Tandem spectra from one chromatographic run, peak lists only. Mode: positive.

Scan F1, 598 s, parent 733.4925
m/z | intensidade
---: | ---:
97.0959 | 6
125.0000 | 7
184.0747 | 53
185.0766 | 10
217.2024 | 5
327.2255 | 7
341.2887 | 6
363.2838 | 5
364.2779 | 5
665.5102 | 100
666.3208 | 5
666.5093 | 42
667.5156 | 11
672.6245 | 13
673.6312 | 7
678.4908 | 6
689.4259 | 6
731.5084 | 5
731.5979 | 6

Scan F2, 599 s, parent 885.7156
m/z | intensidade
---: | ---:
226.9469 | 2
283.0201 | 4
286.9901 | 1
335.1352 | 1
335.2213 | 23
336.2234 | 4
337.2115 | 2
461.2045 | 4
462.1939 | 1
463.2172 | 5
551.4989 | 2
573.4997 | 2
629.4716 | 20
630.4838 | 8
631.4598 | 2
631.5054 | 3
632.5095 | 2
815.4728 | 2
816.4875 | 2
817.4060 | 2
817.4945 | 14
818.5098 | 7
819.4915 | 2
881.6989 | 2
882.6589 | 1
883.5935 | 2
883.6919 | 6
885.7153 | 100

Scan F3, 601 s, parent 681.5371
m/z | intensidade
---: | ---:
158.9646 | 5
175.1427 | 6
227.1862 | 6
268.2745 | 7
315.1937 | 46
316.1910 | 6
351.2340 | 8
439.2017 | 8
495.1917 | 7
495.2672 | 20
551.2748 | 9
551.3297 | 13
552.3239 | 10
607.3744 | 10
608.4009 | 7
615.4916 | 13
616.4920 | 6
663.4724 | 6
664.4220 | 5
679.5351 | 10
681.5455 | 100

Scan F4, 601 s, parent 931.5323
m/z | intensidade
---: | ---:
146.9841 | 9
158.9626 | 7
226.9509 | 12
248.1657 | 4
286.9870 | 100
287.9870 | 12
288.9912 | 6
305.0031 | 25
349.2047 | 6
485.2020 | 5
543.4865 | 6
602.3651 | 5
619.4843 | 5
666.4835 | 10
677.5056 | 6
725.5607 | 17
726.5100 | 4
726.5750 | 6
796.5244 | 6
797.5173 | 7
866.6756 | 5
927.7310 | 11
928.5624 | 6
928.6433 | 5
928.7547 | 12
929.2188 | 30
929.7249 | 20
931.5291 | 42

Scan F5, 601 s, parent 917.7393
m/z | intensidade
---: | ---:
146.9815 | 8
158.9632 | 9
164.8934 | 9
164.9181 | 14
195.1044 | 6
307.2550 | 7
365.2380 | 10
367.2477 | 18
661.4942 | 19
662.5306 | 7
711.5468 | 7
721.4467 | 8
722.4981 | 8
780.5474 | 15
781.5402 | 7
788.5121 | 25
789.5377 | 11
848.5950 | 19
848.6657 | 71
849.5770 | 7
849.6533 | 37
850.6617 | 14
851.6899 | 7
913.7364 | 9
914.6647 | 11
914.7515 | 16
915.7397 | 37
917.7358 | 100

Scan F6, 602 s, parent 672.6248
m/z | intensidade
---: | ---:
175.1358 | 1
177.1179 | 1
184.0761 | 2
264.2498 | 2
302.1447 | 1
302.2168 | 1
303.0929 | 1
303.1494 | 1
303.1895 | 1
603.4874 | 1
669.5459 | 2
670.6153 | 1
672.6241 | 100

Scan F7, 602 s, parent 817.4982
m/z | intensidade
---: | ---:
146.9489 | 5
146.9833 | 12
173.1059 | 5
184.0733 | 26
198.9746 | 19
285.0059 | 5
299.0534 | 7
355.0445 | 8
356.0365 | 5
359.0239 | 7
459.1927 | 11
461.0809 | 9
461.2037 | 92
462.1603 | 8
462.2095 | 29
463.1194 | 7
463.2151 | 100
464.2192 | 27
479.2260 | 5
558.4470 | 5
757.4751 | 7
814.5724 | 7
814.6530 | 7
815.4778 | 17
815.5480 | 8
815.6454 | 12
815.6822 | 17
817.4964 | 92

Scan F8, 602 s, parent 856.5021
m/z | intensidade
---: | ---:
146.9832 | 5
167.9791 | 11
184.0658 | 4
185.9917 | 7
186.9934 | 4
226.9528 | 5
251.0744 | 5
283.0145 | 17
286.9941 | 7
305.1673 | 4
307.1730 | 5
309.2021 | 4
439.2165 | 4
482.2579 | 7
504.2386 | 10
508.2646 | 6
577.5314 | 3
603.4528 | 4
603.4922 | 4
725.5656 | 4
788.3120 | 6
788.5153 | 100
789.5180 | 47
790.5190 | 18
791.5497 | 4
853.6913 | 7
854.5886 | 5
854.6673 | 9

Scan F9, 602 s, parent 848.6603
m/z | intensidade
---: | ---:
142.9377 | 7
146.9821 | 19
167.9879 | 3
206.1510 | 6
250.1885 | 3
283.2432 | 4
295.1988 | 4
326.1116 | 7
528.4531 | 4
589.4515 | 4
597.4910 | 6
652.4565 | 3
711.5424 | 3
721.4822 | 9
721.5342 | 4
722.4371 | 4
780.4791 | 5
780.5374 | 11
781.5486 | 7
782.5131 | 3
788.4017 | 4
788.5195 | 21
789.5190 | 10
790.5338 | 6
845.5063 | 4
845.6821 | 15
846.6969 | 16
848.6597 | 100

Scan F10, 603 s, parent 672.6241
m/z | intensidade
---: | ---:
123.0427 | 1
184.0726 | 5
288.1689 | 1
292.3165 | 1
307.1599 | 1
602.4949 | 2
603.4960 | 3
604.5005 | 1
670.5484 | 1
672.6273 | 100

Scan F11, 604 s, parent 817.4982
m/z | intensidade
---: | ---:
146.9708 | 5
146.9884 | 7
184.0717 | 18
198.9760 | 27
270.9698 | 5
325.2025 | 7
355.0318 | 5
359.0294 | 8
373.0710 | 5
429.0958 | 5
459.1991 | 6
461.1197 | 7
461.2036 | 74
462.2121 | 30
463.2152 | 100
464.2190 | 25
465.2263 | 6
611.5072 | 6
631.4714 | 6
635.4512 | 5
757.5314 | 6
814.5323 | 10
814.6492 | 12
815.4960 | 19
815.5634 | 7
815.6492 | 25
815.6888 | 21
817.4955 | 91

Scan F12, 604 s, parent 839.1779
m/z | intensidade
---: | ---:
184.0747 | 7
223.0596 | 6
224.0550 | 3
225.0475 | 7
226.0395 | 3
226.9557 | 5
285.0016 | 2
299.0611 | 9
300.0612 | 5
301.0554 | 3
341.0198 | 2
355.0119 | 2
355.0688 | 11
356.0732 | 8
357.0237 | 3
357.0649 | 7
359.0218 | 3
361.0292 | 3
362.9289 | 3
372.0970 | 7
373.0781 | 4
429.0782 | 3
585.4324 | 3
835.6168 | 2
837.5399 | 4
837.6017 | 3
837.6682 | 2
839.1772 | 100

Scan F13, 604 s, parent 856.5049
m/z | intensidade
---: | ---:
167.9810 | 6
185.9858 | 4
283.0139 | 19
286.1733 | 6
286.9695 | 5
286.9942 | 5
309.2160 | 4
325.2039 | 4
359.0259 | 4
439.2157 | 6
504.2459 | 10
508.2833 | 4
601.4354 | 4
602.4327 | 4
603.4464 | 6
673.4628 | 4
673.5227 | 5
788.2731 | 4
788.3609 | 7
788.5204 | 100
789.3225 | 4
789.3882 | 8
789.4536 | 12
789.5159 | 49
790.5257 | 13
791.5334 | 5
853.6952 | 4
854.6433 | 11

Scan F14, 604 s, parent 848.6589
m/z | intensidade
---: | ---:
142.9391 | 3
146.9804 | 12
184.0725 | 4
206.1586 | 4
295.1870 | 4
326.1155 | 3
355.0903 | 3
575.4702 | 3
575.5289 | 3
590.4436 | 4
597.4541 | 4
597.4924 | 6
598.4993 | 4
652.4736 | 5
721.4412 | 4
721.4970 | 3
780.5523 | 11
781.5508 | 6
788.3589 | 4
788.4684 | 7
788.5161 | 14
789.5233 | 8
844.6929 | 5
845.5787 | 4
845.7021 | 10
846.5779 | 4
846.6781 | 6
848.6580 | 100

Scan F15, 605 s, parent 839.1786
m/z | intensidade
---: | ---:
146.9801 | 3
184.0733 | 23
223.0607 | 4
225.0397 | 7
226.9513 | 5
239.2222 | 4
299.0589 | 11
300.0669 | 4
301.0641 | 4
301.2158 | 3
303.0246 | 3
355.0640 | 8
356.0555 | 7
356.0761 | 7
357.0701 | 11
358.0648 | 4
359.0232 | 4
371.0923 | 6
373.0863 | 3
463.2121 | 3
613.4540 | 4
653.4888 | 3
659.5203 | 4
781.4844 | 3
835.6607 | 4
836.6523 | 3
837.6689 | 6
839.1702 | 100

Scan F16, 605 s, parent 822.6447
m/z | intensidade
---: | ---:
146.9811 | 9
184.0720 | 26
206.1546 | 15
222.1525 | 7
264.2719 | 16
275.1518 | 12
319.1947 | 9
319.2307 | 10
439.1971 | 7
459.2452 | 9
461.1992 | 11
462.1991 | 13
463.1979 | 9
463.2266 | 13
464.2278 | 7
483.2453 | 21
485.2609 | 7
551.4932 | 9
585.4944 | 7
687.5334 | 9
687.5688 | 10
691.5334 | 7
753.5195 | 7
818.5023 | 12
819.4362 | 8
819.4777 | 12
820.7081 | 11
822.6447 | 100

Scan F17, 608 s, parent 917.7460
m/z | intensidade
---: | ---:
95.0851 | 13
164.9181 | 10
286.9877 | 8
363.2177 | 8
365.2055 | 10
367.2354 | 13
439.2248 | 8
598.4637 | 9
659.4838 | 17
661.4833 | 11
662.4985 | 11
721.4901 | 14
725.5495 | 9
780.5431 | 17
781.5528 | 18
788.5146 | 37
789.5313 | 11
848.5616 | 12
848.6687 | 48
849.6509 | 26
850.6732 | 20
885.7311 | 8
913.7056 | 15
913.7458 | 14
914.7304 | 27
915.6323 | 16
915.7280 | 75
917.7388 | 100

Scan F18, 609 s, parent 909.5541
m/z | intensidade
---: | ---:
203.0434 | 4
283.0178 | 100
284.0156 | 5
286.9865 | 6
301.0156 | 3
335.2198 | 10
341.3006 | 6
627.4719 | 3
627.5118 | 5
627.5405 | 5
628.5419 | 4
649.4246 | 3
649.5193 | 15
650.4626 | 3
650.5203 | 6
655.4947 | 4
906.7067 | 3
907.7175 | 3
909.5452 | 12

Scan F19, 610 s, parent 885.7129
m/z | intensidade
---: | ---:
109.1010 | 1
283.0197 | 2
333.1989 | 1
335.2172 | 22
336.2188 | 5
337.2274 | 1
461.1912 | 2
463.2193 | 3
551.4605 | 1
551.5041 | 2
552.5077 | 1
627.4556 | 1
628.4587 | 1
629.4709 | 18
630.4751 | 7
631.4424 | 1
631.4833 | 2
632.4818 | 1
815.4761 | 1
817.4982 | 4
818.5012 | 3
819.4852 | 1
881.6829 | 1
882.6752 | 1
883.5396 | 1
883.5817 | 1
883.6913 | 5
885.7126 | 100

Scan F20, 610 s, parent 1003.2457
m/z | intensidade
---: | ---:
167.0523 | 2
223.0658 | 2
239.0923 | 2
285.0081 | 2
286.9879 | 7
299.0612 | 7
300.0658 | 3
301.0578 | 2
355.0658 | 13
356.0173 | 2
356.0721 | 9
357.0649 | 6
358.0631 | 2
359.0224 | 5
360.0316 | 4
371.1016 | 8
372.0913 | 2
373.0897 | 4
374.0980 | 2
429.0838 | 4
430.0856 | 4
431.0891 | 4
445.1190 | 2
446.1041 | 2
802.5244 | 2
931.5277 | 5
932.5319 | 4
1003.2422 | 100

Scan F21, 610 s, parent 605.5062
m/z | intensidade
---: | ---:
158.9511 | 2
191.0938 | 2
200.9491 | 3
242.1649 | 2
603.4077 | 2
603.4778 | 2
603.5637 | 2
605.5050 | 100

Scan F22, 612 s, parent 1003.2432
m/z | intensidade
---: | ---:
167.0580 | 1
223.0588 | 2
225.0411 | 2
285.0086 | 2
286.9892 | 1
299.0575 | 5
300.0604 | 2
301.0551 | 1
355.0665 | 12
356.0652 | 7
357.0637 | 5
358.0663 | 2
359.0254 | 5
360.0267 | 3
361.0219 | 2
371.0955 | 5
372.0992 | 3
373.0931 | 3
374.0835 | 1
429.0829 | 4
430.0874 | 3
431.0842 | 3
432.0836 | 1
445.1152 | 2
446.1168 | 2
447.1191 | 1
931.5340 | 2
1003.2412 | 100

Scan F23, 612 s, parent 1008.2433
m/z | intensidade
---: | ---:
1003.2440 | 6
1004.2424 | 67
1005.2408 | 100
1006.2408 | 70
1008.2379 | 18

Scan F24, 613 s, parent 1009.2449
m/z | intensidade
---: | ---:
226.9518 | 4
1004.2447 | 7
1005.2415 | 94
1006.2437 | 100
1007.2407 | 64
1009.2374 | 13

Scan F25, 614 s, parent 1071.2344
m/z | intensidade
---: | ---:
226.9501 | 29
286.9897 | 23
326.9740 | 10
376.9551 | 12
433.0584 | 15
467.0900 | 26
468.0958 | 12
507.0960 | 28
508.0836 | 11
509.0885 | 11
541.1212 | 100
542.0377 | 15
542.1295 | 52
543.0770 | 16
543.1243 | 30
544.1119 | 11
581.1042 | 12
582.1213 | 10
615.1400 | 26
616.1229 | 14
802.5417 | 16
931.5289 | 29
932.5332 | 13
1003.2500 | 45
1004.2422 | 35
1005.2390 | 44
1006.2510 | 25
1007.2475 | 13

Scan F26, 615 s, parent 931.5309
m/z | intensidade
---: | ---:
158.9645 | 4
194.1521 | 6
195.1567 | 4
216.9294 | 5
226.9528 | 6
253.1383 | 3
286.9893 | 100
287.9919 | 9
304.9997 | 14
349.2018 | 5
611.4891 | 4
625.2750 | 5
627.2989 | 5
647.2664 | 3
666.4774 | 6
725.5569 | 5
726.5674 | 3
794.5461 | 4
862.6589 | 7
863.6416 | 5
863.7061 | 5
915.6990 | 3
927.6891 | 7
928.6805 | 6
928.7613 | 8
929.2243 | 6
929.7450 | 10
931.5352 | 39

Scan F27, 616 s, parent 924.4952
m/z | intensidade
---: | ---:
146.9754 | 4
154.1113 | 4
158.9661 | 8
226.9525 | 5
286.9894 | 5
347.2133 | 4
351.2287 | 5
429.0919 | 5
465.2404 | 4
482.2343 | 5
504.2268 | 6
673.4933 | 5
725.5478 | 6
788.3400 | 8
788.5148 | 100
789.4148 | 6
789.5220 | 45
790.5127 | 9
854.6508 | 9
854.7023 | 5
855.4999 | 6
855.6477 | 8
862.6924 | 4
919.6548 | 5
920.7266 | 8
921.7043 | 11
921.7537 | 11
922.7531 | 7

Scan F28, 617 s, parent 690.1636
m/z | intensidade
---: | ---:
167.0596 | 7
168.0537 | 4
169.0590 | 4
184.0732 | 15
225.0486 | 8
227.0346 | 6
239.0940 | 9
240.1002 | 8
241.0924 | 8
301.2202 | 4
319.2256 | 11
356.0682 | 6
357.0629 | 7
358.0694 | 7
359.0228 | 7
360.0228 | 12
361.0257 | 21
362.0272 | 16
363.0246 | 5
421.9862 | 4
431.0810 | 7
432.0882 | 8
686.4292 | 5
686.6382 | 5
687.5602 | 12
687.6463 | 8
688.5776 | 7
690.1609 | 100

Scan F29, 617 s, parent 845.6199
m/z | intensidade
---: | ---:
142.9424 | 7
146.9839 | 15
184.0772 | 11
226.9295 | 8
279.0843 | 19
295.1878 | 10
297.0988 | 35
461.2065 | 7
463.2202 | 10
585.4791 | 10
589.4309 | 7
597.4886 | 9
721.4634 | 9
733.4351 | 7
774.5262 | 8
780.4331 | 7
780.5469 | 10
785.5931 | 14
788.4814 | 11
788.5325 | 24
790.5140 | 10
841.6979 | 8
842.6478 | 25
842.7078 | 19
843.5116 | 8
843.6224 | 8
843.6703 | 16
845.6161 | 100

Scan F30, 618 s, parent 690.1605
m/z | intensidade
---: | ---:
167.0568 | 10
168.0569 | 7
169.0552 | 5
184.0730 | 11
225.0467 | 8
239.0971 | 9
240.0954 | 7
241.0929 | 9
299.0561 | 7
301.0554 | 9
319.2229 | 19
320.2327 | 7
355.0678 | 6
359.0301 | 15
360.0326 | 15
361.0208 | 21
362.0267 | 11
420.9839 | 6
431.0916 | 7
432.0913 | 11
433.0881 | 6
686.4351 | 9
686.6447 | 11
687.4471 | 8
687.5735 | 25
687.6282 | 12
688.5724 | 14
690.1605 | 100

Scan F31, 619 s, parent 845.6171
m/z | intensidade
---: | ---:
175.0307 | 6
235.0837 | 6
279.0864 | 24
283.0193 | 8
297.0983 | 27
298.1103 | 9
487.2329 | 8
575.4641 | 6
643.5637 | 6
721.4883 | 9
733.4752 | 9
734.5070 | 7
780.4865 | 6
780.5558 | 13
781.5627 | 9
785.5891 | 10
788.4833 | 11
788.5192 | 13
789.4789 | 7
789.5256 | 11
841.6799 | 8
842.6669 | 17
842.7111 | 16
843.5197 | 11
843.5897 | 7
843.6859 | 11
843.7410 | 8
845.6182 | 100

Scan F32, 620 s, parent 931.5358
m/z | intensidade
---: | ---:
194.1609 | 5
226.9513 | 6
233.1603 | 4
268.9738 | 4
286.9912 | 100
287.9941 | 8
305.0063 | 13
323.1167 | 4
666.4885 | 5
667.5356 | 4
677.5046 | 3
725.5484 | 5
726.5508 | 3
727.5732 | 3
789.5124 | 3
862.6436 | 4
862.6940 | 5
863.6140 | 4
863.6950 | 3
927.7189 | 4
928.6928 | 5
928.7440 | 6
929.6710 | 3
929.7375 | 5
931.5333 | 42

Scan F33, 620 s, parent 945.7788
m/z | intensidade
---: | ---:
146.9829 | 7
158.9682 | 9
207.1404 | 5
218.9214 | 5
226.9515 | 19
286.9614 | 7
286.9939 | 11
393.2627 | 5
395.2864 | 16
396.2768 | 10
551.4998 | 5
623.4921 | 6
672.6179 | 9
689.5255 | 27
788.4207 | 5
810.6005 | 7
879.5125 | 6
880.5077 | 7
881.4689 | 6
885.5822 | 6
885.6539 | 13
886.6412 | 6
886.6913 | 5
941.7268 | 11
942.6940 | 7
942.7534 | 10
943.7680 | 23
945.7779 | 100

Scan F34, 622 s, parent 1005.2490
m/z | intensidade
---: | ---:
146.9862 | 5
216.9238 | 6
226.9517 | 14
233.1618 | 4
286.9913 | 8
308.9811 | 4
309.2749 | 13
310.2776 | 4
355.0697 | 5
356.0698 | 5
357.0667 | 7
372.1036 | 4
373.1017 | 6
743.3957 | 6
744.4778 | 4
747.5190 | 5
802.5278 | 6
803.5173 | 5
932.5126 | 6
1001.7604 | 3
1001.7996 | 4
1002.6835 | 4
1002.7445 | 7
1002.8749 | 5
1003.0416 | 6
1003.2483 | 100
1003.7194 | 6
1005.2414 | 86

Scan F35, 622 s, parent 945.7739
m/z | intensidade
---: | ---:
146.9856 | 3
217.0403 | 2
226.9500 | 7
286.9871 | 3
393.2505 | 2
395.2700 | 17
396.2744 | 2
551.5082 | 2
627.5256 | 2
689.4639 | 4
689.5307 | 12
690.5445 | 7
691.5369 | 2
751.3892 | 2
817.5195 | 2
879.5010 | 2
880.5178 | 2
880.6785 | 2
881.4998 | 3
881.6844 | 2
885.6304 | 3
886.6439 | 2
941.6895 | 2
942.7125 | 2
942.7700 | 3
943.6428 | 3
943.7552 | 11
945.7767 | 100

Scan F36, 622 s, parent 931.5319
m/z | intensidade
---: | ---:
194.1519 | 3
216.9280 | 4
233.1591 | 6
286.9905 | 100
287.9596 | 3
287.9940 | 13
304.9939 | 13
323.1004 | 3
328.0217 | 5
353.2358 | 4
383.2350 | 3
542.4902 | 5
666.4924 | 4
667.5153 | 3
725.5494 | 6
726.5436 | 4
735.5021 | 3
862.6832 | 4
863.6663 | 5
863.7307 | 4
927.7722 | 4
928.7290 | 3
928.7713 | 3
929.5216 | 3
929.7061 | 8
929.7472 | 9
931.5395 | 32

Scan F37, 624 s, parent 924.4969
m/z | intensidade
---: | ---:
135.0024 | 4
146.9854 | 8
158.9665 | 9
185.1377 | 6
286.9799 | 9
374.2215 | 5
508.2192 | 4
508.2878 | 6
509.3958 | 6
669.4755 | 8
687.5694 | 4
781.5712 | 5
785.4124 | 4
788.3325 | 5
788.3812 | 8
788.5192 | 100
789.4355 | 11
789.5156 | 42
790.5187 | 14
854.6664 | 5
855.4514 | 4
860.5576 | 4
862.6744 | 7
920.6905 | 8
920.7338 | 10
921.6919 | 21
922.6089 | 6
922.6969 | 18

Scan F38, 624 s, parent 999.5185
m/z | intensidade
---: | ---:
146.9774 | 12
149.0433 | 10
158.9648 | 10
164.9298 | 9
223.0638 | 11
226.9503 | 23
286.9908 | 100
297.0864 | 10
299.0474 | 12
308.9696 | 19
326.9926 | 11
355.0695 | 40
356.0681 | 23
357.0699 | 15
359.0326 | 9
371.1032 | 12
445.0992 | 10
666.4844 | 17
725.4937 | 14
725.5618 | 10
862.6893 | 13
931.3869 | 13
931.4613 | 25
931.5325 | 90
932.5338 | 51
933.5073 | 13
997.7198 | 13
997.7903 | 34

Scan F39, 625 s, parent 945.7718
m/z | intensidade
---: | ---:
158.9630 | 2
216.9140 | 2
218.9133 | 1
226.9536 | 3
286.9951 | 1
393.2652 | 1
395.2753 | 26
396.2771 | 7
397.2618 | 1
551.5158 | 2
552.4993 | 1
589.4222 | 1
689.4236 | 2
689.5264 | 18
690.4691 | 2
690.5339 | 5
691.5235 | 2
692.5524 | 1
745.5975 | 1
810.5996 | 2
814.5284 | 1
881.4902 | 1
886.6575 | 2
942.7026 | 2
942.7665 | 2
943.6672 | 2
943.7433 | 5
945.7741 | 100

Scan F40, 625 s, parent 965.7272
m/z | intensidade
---: | ---:
97.0672 | 5
109.1056 | 6
146.1022 | 6
151.1175 | 6
181.0850 | 5
187.0040 | 5
222.1207 | 5
226.9500 | 9
286.9952 | 7
301.0459 | 5
310.2853 | 7
627.5402 | 8
649.5036 | 9
769.4779 | 6
773.4814 | 6
781.5035 | 5
826.5004 | 6
832.5076 | 6
832.5898 | 14
833.5935 | 11
894.7252 | 5
943.7056 | 6
961.6906 | 6
961.7440 | 13
962.6642 | 8
962.7679 | 30
963.7645 | 12
965.7327 | 100

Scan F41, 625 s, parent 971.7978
m/z | intensidade
---: | ---:
125.0836 | 6
146.9764 | 6
286.9928 | 14
395.2753 | 30
437.3284 | 6
649.5179 | 14
689.5352 | 11
705.4075 | 6
715.5521 | 7
716.5600 | 7
773.4977 | 16
774.5172 | 8
789.5368 | 7
832.5726 | 20
833.5509 | 12
836.5981 | 7
836.6672 | 21
837.6492 | 8
837.6907 | 8
905.5217 | 6
914.7161 | 8
966.7378 | 7
967.7350 | 16
968.7394 | 11
969.6713 | 8
969.7167 | 13
969.7533 | 14
971.7997 | 100

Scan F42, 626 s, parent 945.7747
m/z | intensidade
---: | ---:
146.9820 | 1
158.9678 | 1
216.9248 | 1
226.9502 | 4
240.2339 | 1
304.9995 | 1
391.2534 | 1
393.2657 | 1
395.2014 | 1
395.2721 | 16
396.2761 | 5
551.5012 | 1
688.4833 | 1
689.5205 | 10
690.5460 | 6
691.5305 | 1
691.5710 | 1
806.5538 | 1
808.5732 | 1
843.5999 | 1
881.5239 | 2
885.6311 | 1
886.5999 | 1
941.7104 | 1
942.7673 | 1
943.6788 | 2
943.7485 | 6
945.7734 | 100

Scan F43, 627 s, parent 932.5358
m/z | intensidade
---: | ---:
164.0093 | 3
194.1542 | 6
226.9517 | 5
233.1565 | 7
253.1568 | 3
268.9861 | 5
286.9015 | 5
286.9902 | 100
287.9853 | 7
288.9956 | 5
304.9997 | 20
349.2125 | 3
465.2421 | 4
485.1716 | 3
485.2094 | 4
542.4883 | 3
593.2573 | 3
725.5138 | 3
725.5635 | 5
863.6765 | 4
868.7198 | 4
929.6703 | 4
929.7645 | 6
930.7287 | 9
932.5370 | 20

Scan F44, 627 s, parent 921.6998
m/z | intensidade
---: | ---:
158.9649 | 8
164.9195 | 5
167.9851 | 4
222.0808 | 4
226.9542 | 7
286.9849 | 4
322.0550 | 4
367.2467 | 4
374.2351 | 5
375.2434 | 4
661.5049 | 5
662.5032 | 4
668.4918 | 9
787.5074 | 5
788.3695 | 5
788.5187 | 73
789.5237 | 24
790.5301 | 4
854.6711 | 5
855.4081 | 5
856.4957 | 5
862.6479 | 3
917.6017 | 3
917.7225 | 17
918.7463 | 20
919.6295 | 3
919.7485 | 13
921.7000 | 100

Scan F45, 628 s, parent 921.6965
m/z | intensidade
---: | ---:
158.9543 | 7
216.9230 | 5
226.9487 | 5
286.9843 | 6
355.1844 | 8
367.2064 | 7
367.2441 | 7
374.2331 | 7
463.2072 | 5
508.2419 | 4
668.4811 | 7
669.4758 | 4
786.5242 | 4
788.3611 | 7
788.5224 | 90
789.5119 | 33
854.6783 | 4
855.5331 | 6
855.6130 | 4
917.7248 | 15
918.5601 | 5
918.7059 | 23
918.7790 | 11
919.5349 | 7
919.6087 | 8
919.7132 | 22
919.7599 | 13
921.7068 | 100

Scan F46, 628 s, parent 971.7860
m/z | intensidade
---: | ---:
146.9813 | 8
226.9471 | 12
286.9869 | 6
395.2655 | 16
396.2600 | 10
396.2979 | 7
419.2708 | 6
430.9102 | 8
649.5246 | 10
650.4297 | 6
689.5360 | 12
715.5530 | 10
773.5059 | 11
774.5382 | 6
832.5154 | 7
832.5768 | 16
833.5876 | 11
834.5323 | 6
836.6700 | 19
837.6053 | 7
837.6561 | 11
906.5083 | 6
967.4998 | 7
967.7328 | 12
968.7342 | 8
969.6260 | 6
969.7458 | 14
971.7823 | 100

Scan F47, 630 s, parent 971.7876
m/z | intensidade
---: | ---:
226.9522 | 10
286.9924 | 10
374.2586 | 4
395.2524 | 7
395.2806 | 16
396.2686 | 5
649.5158 | 12
650.5245 | 7
689.5275 | 9
690.5108 | 5
690.5548 | 5
715.5641 | 6
773.5113 | 6
774.5251 | 6
788.5085 | 4
832.5570 | 6
832.6083 | 8
833.5646 | 7
834.5933 | 9
836.6690 | 17
837.6524 | 12
838.6573 | 9
968.7606 | 7
969.4980 | 5
969.6661 | 4
969.7399 | 12
969.7971 | 8
971.7873 | 100

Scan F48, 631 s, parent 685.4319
m/z | intensidade
---: | ---:
95.0671 | 6
147.1207 | 5
167.0523 | 10
184.0748 | 8
225.0337 | 10
226.0273 | 8
226.9406 | 5
239.0952 | 18
240.0966 | 9
285.0049 | 6
297.0771 | 5
299.0704 | 7
300.0535 | 6
301.2112 | 8
315.1792 | 14
317.2101 | 12
319.2263 | 42
355.0535 | 8
355.0760 | 11
359.0313 | 21
360.0237 | 11
360.0612 | 6
429.0869 | 14
617.5217 | 21
619.5381 | 9
683.4107 | 6
683.5687 | 11
685.4396 | 100

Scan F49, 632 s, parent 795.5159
m/z | intensidade
---: | ---:
146.9830 | 57
164.0068 | 14
184.0732 | 55
195.0042 | 92
337.2755 | 23
339.2917 | 28
439.2169 | 16
441.2351 | 14
457.1923 | 31
457.2303 | 70
458.2360 | 11
459.2475 | 100
460.2468 | 12
533.2839 | 12
542.4918 | 18
543.4844 | 11
593.2571 | 18
599.5080 | 15
611.4969 | 28
666.4824 | 39
667.4711 | 15
725.5571 | 20
726.5550 | 13
735.4976 | 15
736.4872 | 11
792.6735 | 12
793.6068 | 13
795.5158 | 48

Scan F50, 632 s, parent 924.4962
m/z | intensidade
---: | ---:
226.9506 | 5
725.5368 | 5
788.2775 | 5
788.3452 | 8
788.3989 | 11
788.5214 | 100
789.3940 | 11
789.5207 | 51
790.5120 | 15
791.4739 | 8
791.5138 | 7
832.5768 | 6
852.7091 | 8
853.2784 | 4
854.6684 | 6
855.4813 | 8
855.5346 | 5
856.4696 | 11
856.5255 | 11
857.5248 | 12
862.5933 | 5
920.6513 | 5
920.7415 | 6
921.7017 | 36
922.5689 | 5
922.6337 | 11
922.7178 | 23
924.4921 | 6

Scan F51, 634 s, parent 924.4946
m/z | intensidade
---: | ---:
158.9610 | 6
167.9805 | 6
211.1489 | 5
226.9485 | 8
253.1599 | 4
286.9861 | 8
374.2304 | 11
430.9247 | 4
487.3232 | 4
504.2553 | 4
505.2556 | 5
508.2813 | 6
646.5096 | 4
668.4985 | 7
669.4668 | 4
788.5178 | 100
789.3867 | 6
789.4568 | 17
789.5206 | 55
790.4675 | 8
790.5271 | 10
854.6478 | 5
920.7199 | 9
921.5994 | 7
921.6653 | 21
921.7101 | 25
922.6587 | 11
922.7229 | 18

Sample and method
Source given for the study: animalia
Instrument: maXis
Preparation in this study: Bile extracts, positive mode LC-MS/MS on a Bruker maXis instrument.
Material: bile
Method: positive mode LC-MS/MS, maXis
Dataset: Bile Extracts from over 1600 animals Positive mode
